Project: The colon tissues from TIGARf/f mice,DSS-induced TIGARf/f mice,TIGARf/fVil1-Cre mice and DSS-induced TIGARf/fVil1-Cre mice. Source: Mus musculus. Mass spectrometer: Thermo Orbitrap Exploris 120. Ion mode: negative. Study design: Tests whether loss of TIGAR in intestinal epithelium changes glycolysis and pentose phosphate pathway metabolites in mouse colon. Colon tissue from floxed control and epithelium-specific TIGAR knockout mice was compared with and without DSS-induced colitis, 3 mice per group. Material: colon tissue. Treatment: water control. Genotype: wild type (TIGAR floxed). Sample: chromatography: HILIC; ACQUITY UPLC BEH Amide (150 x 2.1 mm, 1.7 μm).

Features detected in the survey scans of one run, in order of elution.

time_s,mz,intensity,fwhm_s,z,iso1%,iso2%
227,723.503,2.3e5,3,1,53,19
227,79.609,1.7e5,3,-,-,-
227,82.501,1.7e5,3,-,-,-
227,538.351,3.4e5,3,1,40,-
227,798.450,2.1e5,3,-,-,-
227,795.432,1.7e5,3,-,-,-
227,580.362,6.2e5,3,1,34,-
227,120.032,4.0e5,5,-,-,-
227,123.902,2.5e5,27,-,-,-
227,757.422,2.5e5,3,1,33,90
227,428.086,2.9e5,6,1,18,-
227,813.535,2.1e5,2,1,42,-
228,92.025,2.1e5,3,-,-,-
228,610.409,1.8e5,3,-,-,-
228,293.052,2.6e5,2,-,-,-
228,207.953,2.1e5,3,-,-,-
228,232.999,1.5e5,2,-,-,-
228,315.002,1.5e5,3,-,-,-
228,124.972,1.3e5,14,-,-,-
228,397.005,1.1e5,2,-,-,-
228,220.009,5.2e5,2,-,-,-
228,119.947,4.7e5,3,-,-,-
228,192.990,2.0e5,3,-,-,-
228,217.034,1.7e5,3,-,-,-
228,293.020,1.6e5,2,-,-,-
228,92.928,1.5e5,3,-,-,-
228,136.028,1.2e5,2,-,-,-
228,94.925,1.1e5,3,-,-,-
229,578.346,7.3e5,3,-,-,-
229,93.021,2.1e5,4,-,-,-
229,136.892,2.0e5,3,-,-,-
229,101.024,1.2e5,3,-,-,-
229,557.321,2.3e5,3,-,-,-
229,537.331,3.2e5,3,1,31,-
229,608.393,2.8e5,3,1,34,-
229,579.350,2.3e5,3,-,-,-
229,480.309,2.2e5,3,1,31,-
229,596.394,1.9e5,3,-,-,-
229,530.302,1.7e5,3,1,29,33
230,405.264,5.3e5,3,1,26,-
230,626.346,2.2e5,3,1,34,16
230,603.350,2.4e5,3,-,-,-
230,606.378,1.7e5,3,1,32,-
230,636.349,1.5e5,3,1,35,-
231,585.352,8.0e5,3,1,28,7
231,664.381,6.0e5,3,-,-,-
231,466.090,1.8e5,2,2,61,-
231,552.330,1.3e5,3,-,-,-
231,604.362,3.4e5,3,1,33,-
232,602.346,8.2e5,3,-,-,-
232,508.341,7.6e5,3,1,28,-
232,558.334,6.5e5,3,1,29,36
232,665.384,2.1e5,3,1,29,-
232,740.370,1.8e5,3,-,-,-
232,116.929,3.5e5,15,-,-,-
232,662.365,1.7e5,2,1,37,-
232,583.336,1.4e5,3,1,36,-
232,640.336,1.3e5,3,-,-,-
232,506.325,1.7e5,3,1,32,-
232,556.318,1.3e5,2,-,-,-
232,216.880,5.5e5,3,-,-,-
232,190.859,3.7e5,3,-,-,-
232,563.347,3.0e5,3,1,29,-
232,171.831,2.8e5,8,-,-,-
232,192.856,2.3e5,3,-,-,-
232,214.783,1.7e5,5,-,-,-
232,222.873,1.4e5,3,-,-,-
233,245.895,1.0e6,2,-,-,-
233,195.855,1.0e6,5,-,-,-
233,218.877,3.5e5,3,-,-,-
233,201.848,3.1e5,3,-,-,-
233,144.866,3.0e5,3,-,-,-
233,189.862,2.0e5,5,-,-,-
233,146.863,1.9e5,3,-,-,-
233,175.828,1.9e5,5,-,-,-
233,216.781,1.7e5,5,-,-,-
233,247.892,1.6e5,2,-,-,-
233,171.885,1.6e5,2,-,-,-
233,217.878,1.5e5,2,-,-,-
233,268.920,2.3e5,3,-,-,-
233,464.315,4.4e5,3,1,25,-
233,561.331,2.0e5,3,1,33,-
234,131.071,3.4e5,2,-,-,-
234,504.310,1.6e5,3,1,31,-
234,498.355,2.1e5,3,1,30,-
234,392.119,2.1e5,3,-,-,-
234,407.280,3.4e5,3,1,22,-
234,467.301,3.4e5,3,1,31,-
234,582.342,1.5e5,2,-,-,-
234,171.986,1.1e5,4,-,-,-
234,112.986,7.3e5,12,-,-,-
234,120.032,4.0e5,9,-,-,-
234,712.335,3.7e5,3,1,33,-
234,129.019,2.7e5,3,-,-,-
234,566.383,2.7e5,3,1,36,-
234,341.083,2.4e5,12,-,-,-
234,99.009,2.3e5,2,-,-,-
234,238.948,2.2e5,3,-,-,-
234,612.305,2.1e5,3,1,34,38
234,1049.679,1.9e5,2,-,-,-
